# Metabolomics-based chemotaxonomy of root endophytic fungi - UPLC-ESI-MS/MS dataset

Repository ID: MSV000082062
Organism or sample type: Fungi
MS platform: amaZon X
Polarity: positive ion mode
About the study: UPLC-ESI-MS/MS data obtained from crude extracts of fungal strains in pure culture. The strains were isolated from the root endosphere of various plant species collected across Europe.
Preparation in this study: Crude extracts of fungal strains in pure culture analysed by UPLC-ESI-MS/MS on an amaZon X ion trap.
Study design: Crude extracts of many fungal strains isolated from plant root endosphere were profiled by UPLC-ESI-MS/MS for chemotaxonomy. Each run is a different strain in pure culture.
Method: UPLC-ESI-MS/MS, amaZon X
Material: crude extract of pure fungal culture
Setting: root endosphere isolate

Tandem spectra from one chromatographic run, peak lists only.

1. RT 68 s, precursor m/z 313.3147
peak_mz  intensity
109.1301  0.93
114.1322  0.31
123.0132  0.73
131.0311  0.26
133.0254  0.40
137.0128  0.20
144.9489  0.39
145.9319  0.24
150.9453  0.23
152.0428  0.30
162.0218  0.40
172.1315  0.33
180.2072  0.22
186.0772  0.23
188.9984  0.47
190.9591  0.28
203.1142  0.35
207.0788  0.66
221.1155  0.27
229.0739  0.39
236.0524  0.20
238.9539  0.27
251.9145  0.47
253.9936  0.21
257.1776  1.00
264.7766  0.27
266.2195  0.25
267.0916  0.48
267.2436  0.31
268.0777  0.29
280.0844  0.33
281.9570  0.29
293.2883  0.44
293.9696  0.84
295.1401  0.82
302.8343  0.30

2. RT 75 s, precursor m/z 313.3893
peak_mz  intensity
101.0320  0.38
103.0709  0.36
110.9940  0.28
114.0955  0.21
123.0978  1.00
125.1687  0.43
131.0869  0.21
133.1127  0.34
137.0826  0.48
151.0079  0.30
185.0531  0.20
219.1208  0.38
237.1072  0.23
242.0529  0.35
250.8347  0.20
252.9905  0.26
255.1625  0.37
257.2463  0.85
265.9614  0.45
267.8901  0.30
269.0995  0.24
270.1107  0.39
273.8969  0.35
277.1207  0.20
283.1097  0.20
289.9067  0.22
294.0208  0.76
294.2574  0.24
294.7436  0.22
295.0414  0.66
295.2262  0.37
296.0120  0.45
297.2631  0.47
300.0449  0.34
305.8968  0.34
311.0223  0.25

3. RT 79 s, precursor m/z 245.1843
peak_mz  intensity
118.0839  0.04
120.0596  1.00
121.0279  0.12
140.0792  0.05
141.1084  0.04
144.0197  0.09
148.9905  0.06
151.1449  0.03
157.0746  0.07
160.9589  0.04
173.1466  0.09
180.0844  0.13
182.9505  0.16
183.0775  0.07
186.2050  0.51
187.1413  0.24
188.0898  0.12
197.0843  0.07
198.2093  0.05
199.9672  0.24
201.0851  0.11
201.9791  0.07
213.9277  0.04
215.1470  0.11
217.0470  0.92
220.8655  0.07
222.0845  0.06
222.9298  0.14
225.1714  0.12
226.0742  0.21
226.9770  0.22
229.0839  0.07
242.8400  0.11

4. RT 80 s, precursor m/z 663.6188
peak_mz  intensity
495.2310  0.23
496.2462  0.13
551.2876  0.72
551.6852  0.05
552.2490  0.33
553.2646  0.08
607.2911  1.00
607.5505  0.06
608.3203  0.23
608.4813  0.04
624.0407  0.03
643.8298  0.04
645.0078  0.05
646.8861  0.03

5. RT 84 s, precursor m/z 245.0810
peak_mz  intensity
114.1156  0.16
120.0702  1.00
140.0532  0.08
149.0217  0.09
152.9455  0.25
154.1217  0.14
164.9914  0.09
170.0535  0.09
172.0586  0.20
172.9098  0.16
186.9656  0.08
193.0529  0.11
197.1070  0.15
198.0266  0.21
198.9584  0.07
200.8658  0.07
201.8032  0.09
203.1779  0.08
209.0452  0.10
217.0499  0.98
220.1798  0.10
222.8855  0.10
225.0383  0.63
226.0083  0.31
227.1053  0.30
241.9902  0.14

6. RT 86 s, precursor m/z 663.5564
peak_mz  intensity
406.1082  0.04
495.2510  0.33
496.3207  0.12
497.3473  0.03
549.2346  0.03
551.2927  0.77
552.2693  0.34
553.2645  0.05
607.3361  1.00
608.3020  0.15
608.4736  0.06
646.8241  0.03

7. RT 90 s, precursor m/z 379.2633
peak_mz  intensity
150.1467  0.29
157.0589  0.26
159.0433  0.26
168.0220  0.27
169.0844  0.43
174.1782  0.27
187.2408  0.27
202.1817  0.35
251.0381  0.40
252.1338  0.34
253.0307  0.55
254.0527  0.32
280.0156  0.27
281.2405  0.40
293.2650  1.00
298.1102  0.30
309.1750  0.44
311.2718  0.25
315.0849  0.32
316.0218  0.26
332.1014  0.77
334.0920  1.00
336.8310  0.27
338.3284  0.32
339.0603  0.29
350.8730  0.29
356.8947  0.30
357.7255  0.40
358.8972  0.29
359.2152  0.44
360.8895  0.81
361.9634  0.44
362.2602  0.90
366.8342  0.25
369.8369  0.30
376.7824  0.55

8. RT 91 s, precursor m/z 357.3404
peak_mz  intensity
126.1015  0.20
133.0490  0.86
133.9487  0.18
144.8521  0.18
145.0349  0.39
171.0754  0.26
180.9712  0.17
188.8969  0.29
189.1514  0.15
194.9779  0.22
207.0447  0.18
226.0843  0.15
247.2982  0.17
248.1805  0.19
251.2022  0.47
256.0218  0.17
257.0898  0.13
264.0561  0.15
265.2589  0.16
268.9564  0.32
277.0567  0.12
293.9907  0.15
310.0876  0.13
313.0521  0.21
315.0338  0.13
317.1169  0.23
318.9119  0.16
320.9545  0.14
322.1106  0.18
328.0596  0.33
334.2418  0.22
337.2596  0.34
338.0565  0.15
339.2548  1.00
340.1567  0.35
341.2729  0.19

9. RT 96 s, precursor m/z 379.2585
peak_mz  intensity
135.0923  0.19
159.0382  0.24
160.0530  0.27
171.0672  0.49
187.2174  0.33
194.9883  0.25
196.9982  0.31
198.0848  0.25
199.1586  0.31
213.1564  0.16
217.0839  0.21
248.2070  0.18
251.1237  0.54
253.1778  0.55
263.1469  0.16
269.2094  0.34
281.1466  0.21
293.0874  0.21
295.1419  0.38
318.8969  0.30
332.1031  0.54
334.0746  1.00
335.2369  0.39
340.9922  0.25
342.1523  0.17
347.8879  0.18
350.3195  0.16
352.0831  0.36
357.9780  0.36
359.9144  0.22
360.1513  0.35
361.0639  0.50
362.9617  0.25
363.1783  0.42
366.6788  0.26
367.9591  0.29

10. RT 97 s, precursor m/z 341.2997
peak_mz  intensity
109.0351  0.21
168.9902  0.15
209.9462  0.25
247.1468  0.20
252.0193  0.25
265.1461  0.26
265.3056  0.18
268.1603  0.16
278.8346  0.19
280.2720  0.16
280.7811  0.15
285.1499  0.34
286.1303  0.22
287.0842  0.23
294.7717  0.17
295.9957  0.21
298.9939  0.39
299.7211  0.44
299.9244  0.40
303.7141  0.26
306.0638  0.21
314.1384  0.17
318.3853  0.32
319.2203  0.42
322.1443  0.48
322.9890  1.00
323.2871  0.16
323.9465  0.22
324.1463  0.32
328.9960  0.49

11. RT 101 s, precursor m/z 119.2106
peak_mz  intensity
117.4551  1.00

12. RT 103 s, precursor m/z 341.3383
peak_mz  intensity
109.0932  0.47
111.0211  0.20
121.1016  0.23
130.1155  0.32
177.0530  0.20
180.9591  0.25
198.0843  0.32
207.1489  0.66
213.1065  0.28
247.2723  0.19
249.0893  0.23
252.0796  0.19
262.9606  0.18
265.1247  0.47
280.9994  0.25
281.8944  0.24
285.3247  0.34
291.8939  0.26
292.8883  0.29
298.9547  1.00
300.0444  0.93
300.3458  0.22
304.3657  0.19
309.8666  0.36
313.3032  0.35
313.9936  0.17
315.2416  0.39
318.0864  0.26
318.6730  0.36
319.0787  0.37
321.1633  0.20
321.8896  0.43
322.1104  0.51
323.1965  0.70
324.1359  0.40
